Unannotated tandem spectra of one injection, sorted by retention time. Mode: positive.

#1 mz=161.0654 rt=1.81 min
strong (>30%): 161.0642
medium (5-30%): 97.9678 100.9890 113.9628 114.9604 126.0458 132.9868 139.0490 140.0498 148.0605
weak (<5%): 105.0334 117.9792 137.9850 141.0921 143.0682 149.9827

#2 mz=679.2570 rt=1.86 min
strong (>30%): 337.1046 365.1354
medium (5-30%): 143.0733 161.0807 338.1103 366.1350
weak (<5%): 336.1566

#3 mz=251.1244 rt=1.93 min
strong (>30%): 251.1234
medium (5-30%): 114.0543 122.0621 135.0955 142.0479 154.9411 156.0518 157.0289 161.0593 165.0488 177.0513 183.0577 185.0188 189.0806 190.0864 193.0853 216.0358 217.0330 221.0702 233.1660 236.0658

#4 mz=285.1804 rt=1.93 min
strong (>30%): 114.0663 249.1626 285.1799
medium (5-30%): 107.0434 111.0429 135.0826 138.0723 158.0582 168.0252 177.1386 191.1534 192.1425 195.1019 201.0888 217.0735 219.1499 221.1584 227.1268 250.1572 265.1515 266.0566 267.1706

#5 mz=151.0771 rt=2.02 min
strong (>30%): 80.9912 105.0699 107.0429 118.0650 118.9622 123.0252 123.0778 126.9991 134.0965 135.1070 139.0550

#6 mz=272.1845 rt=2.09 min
strong (>30%): 272.1879
medium (5-30%): 81.0325 81.0638 97.1017 103.0386 114.0300 124.1224 130.0638 133.0651 152.0567 157.0270 163.0813 163.1138 170.9096 185.0745 189.0144 200.0473 215.0267 230.0123 250.0854 251.1021 252.0639

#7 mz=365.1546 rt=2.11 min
strong (>30%): 183.9002 238.0939 248.0468 347.1757 363.1597
medium (5-30%): 119.0802 121.0298 171.1052 191.1052 203.0863 227.1262 230.1256 232.0370 232.1370 247.1080 266.0906 291.1368 305.0652 305.1703 314.0999 319.1189 345.3237

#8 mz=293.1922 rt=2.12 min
strong (>30%): 193.1404 202.1089 293.1919
medium (5-30%): 102.0905 118.9243 123.1150 125.1194 131.0832 131.9984 139.0401 140.0045 145.0285 158.0971 173.1235 192.1207 195.1070 218.0141 229.0919 237.0318 258.0258 274.1500 279.1455

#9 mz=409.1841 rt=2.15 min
strong (>30%): 409.1817
medium (5-30%): 391.1921 407.1891
weak (<5%): 142.0814 146.0327 147.0491 155.0813 202.9062 204.9686 214.0735 236.9847 255.0991 268.9431 281.0884 283.7134 290.9188 305.9891 311.0956 355.1353 394.1875 406.6851 407.2411

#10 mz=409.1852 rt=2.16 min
strong (>30%): 409.1854
medium (5-30%): 233.0565 350.6539 391.1836 407.1249 407.1841
weak (<5%): 146.0621 166.0395 180.1097 214.0452 227.0503 241.0641 277.0838 280.0169 281.1465 293.0799 304.0833 363.0954 389.1713 389.2094 391.2170 407.6833

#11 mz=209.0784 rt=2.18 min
strong (>30%): 209.0770
medium (5-30%): 105.0339 149.0597
weak (<5%): 119.0454 125.0203 131.0503 139.0038 146.0687 147.0657 148.1185 163.0344 164.0163 165.1321 166.0882 182.9370 184.9684 186.0121 187.0499 191.1031 197.0822

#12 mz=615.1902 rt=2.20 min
strong (>30%): 337.1041
medium (5-30%): 301.0723 338.1074

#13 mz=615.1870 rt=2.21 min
strong (>30%): 337.1046
medium (5-30%): 301.0725 338.1063

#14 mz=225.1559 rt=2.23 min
strong (>30%): 207.1501 225.1583
weak (<5%): 84.0782 95.0866 105.0339 137.0859 152.0553 161.9552 172.0198 179.0717 179.1544 179.1805 180.1552 193.0942 194.1218 197.0113 198.1380 202.0569 203.0690 207.0793 208.1496 212.9872

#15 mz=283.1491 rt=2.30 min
strong (>30%): 283.1525
medium (5-30%): 93.0668 132.0468 141.0232 207.1039 219.0980 238.2986 238.9972 243.1510 265.1396 281.1369
weak (<5%): 124.0438 141.0959 150.0778 172.0730 199.0747 211.0661 226.0803 249.1080 263.1006 267.0706 281.0976

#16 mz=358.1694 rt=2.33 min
strong (>30%): 163.0719 358.1694
medium (5-30%): 95.0835 105.0327 112.0936 147.0482 151.0858 166.0679 172.0627 183.0897 188.0682 207.0691 217.0673 259.0735 269.1506 271.0554 284.0925 285.1206 306.0541 356.1811 356.2111 356.2884

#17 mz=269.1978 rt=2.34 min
strong (>30%): 269.1959
medium (5-30%): 97.1067 112.0859 125.0952 129.1041 141.0690 144.0795 189.0853 191.0741 207.0940 218.9586 223.1063 229.0553 237.1185 241.0753 249.1645 251.1419 256.0784 257.0880 265.3108 267.1511 267.1788

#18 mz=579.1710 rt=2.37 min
strong (>30%): 337.1031 579.1758
medium (5-30%): 109.0632 139.0403 167.1102 181.0523 197.0151 221.0824 235.0885 244.1176 263.1331 264.1265 266.1461 267.1169 267.1566 273.0591 335.0809 365.1345 393.0467 422.2238 454.6560 489.1431

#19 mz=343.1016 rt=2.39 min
strong (>30%): 105.0346 163.0757
medium (5-30%): 85.0849 129.0763 135.1163 138.0974 149.0246 164.0754 166.8385 181.0514 188.0946 199.1411 223.0470 228.0621 233.0498 257.0458 275.1436 311.1359 323.1831 324.1601 329.1428 341.1964

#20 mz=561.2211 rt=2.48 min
strong (>30%): 231.0542 249.0653 387.1331
medium (5-30%): 213.0434 388.1327 389.1338 405.1378
weak (<5%): 167.0724 232.0619 250.0689 337.1057

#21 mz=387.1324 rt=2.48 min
strong (>30%): 231.0557 249.0658 387.1307
medium (5-30%): 125.0560 175.0309 180.0667 182.1030 193.0551 195.0308 196.0428 197.0603 205.1348 211.0894 213.0421 226.0923 232.0594 283.0418 312.0994 368.1449 368.2167 385.1681 385.2171

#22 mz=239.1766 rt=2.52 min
strong (>30%): 221.1634 239.1762
medium (5-30%): 135.8431 152.0701 152.1331 161.1025 163.0725 193.1670 212.0695 221.1217 222.1711
weak (<5%): 123.0872 135.0818 136.0922 153.0969 158.9902 164.0569 194.1593 204.0352 205.0156 225.0403 235.0804

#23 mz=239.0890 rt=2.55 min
strong (>30%): 239.0888
medium (5-30%): 105.0354 182.0536 217.0773 221.1554 223.0629 228.0920 235.0826
weak (<5%): 121.0068 130.9993 137.0806 137.1067 140.0702 160.9856 164.0848 181.0754 201.0743 203.1522 204.0838 215.9485 221.0672 221.0894

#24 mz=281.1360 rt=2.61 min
strong (>30%): 281.1335
medium (5-30%): 81.0709 82.0746 86.0988 91.0566 101.0992 110.0611 125.0546 133.0863 151.9938 162.0865 175.1118 181.0509 192.2187 207.0626 207.1438 213.0432 221.0271 222.1287 259.1326 263.1786 279.1224

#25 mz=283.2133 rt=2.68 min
strong (>30%): 112.0875 283.2130
medium (5-30%): 113.0874 122.0335 123.0834 138.0636 157.0989 167.0709 172.1420 191.0743 197.1018 210.1100 229.1263 230.0457 236.1284 247.1365 250.0536 262.7781 265.1472 269.0723 276.1067
weak (<5%): 202.0909

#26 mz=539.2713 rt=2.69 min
strong (>30%): 539.2726
medium (5-30%): 193.1363 194.0456 197.0834 221.0355 224.1196 236.1670 239.1264 240.1398 297.0786 319.0966 325.1799 337.1102 367.1769 385.1639 391.1191 432.5229 433.0587 445.1755 481.2608 484.1703 537.1639

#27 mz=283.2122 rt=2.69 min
strong (>30%): 112.0872 283.2129
medium (5-30%): 105.0328 113.0911 123.0435 281.1313
weak (<5%): 156.0099 158.0132 163.0754 167.0716 176.0719 189.1184 209.0205 213.0780 219.1814 221.1485 225.0428 252.1402 264.0945 264.1638 265.1442 266.1501

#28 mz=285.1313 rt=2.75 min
strong (>30%): 285.1313
medium (5-30%): 153.1294 189.1156 213.0588 262.0381 265.1384 269.0891 283.1510 283.2008
weak (<5%): 107.0825 118.0882 144.0795 157.0305 167.0669 168.0036 181.0496 190.1272 198.1044 230.0843 248.1342 252.1214 268.2322

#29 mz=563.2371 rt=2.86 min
strong (>30%): 245.0683 263.0783 301.0959 319.1054 337.1026 563.2381
medium (5-30%): 227.0562 247.0931 261.0442 267.1569 302.0995 319.0489 320.1163 365.1377 418.1953 422.1083 446.4724 447.2159 451.0537 511.2240 557.1829 561.2016

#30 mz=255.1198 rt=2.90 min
strong (>30%): 255.1201
medium (5-30%): 91.0537 99.0185 110.0644 131.0912 133.0995 139.0434 167.1190 191.0666 208.1094 209.0757 209.1632 227.0398 232.0443 233.0311 233.1007 233.1213 237.1498 240.1221 244.1214 247.0292 253.1372

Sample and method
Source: Homo sapiens
MS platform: maXis
Sample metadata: material: feces
Data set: Danone fermentation study
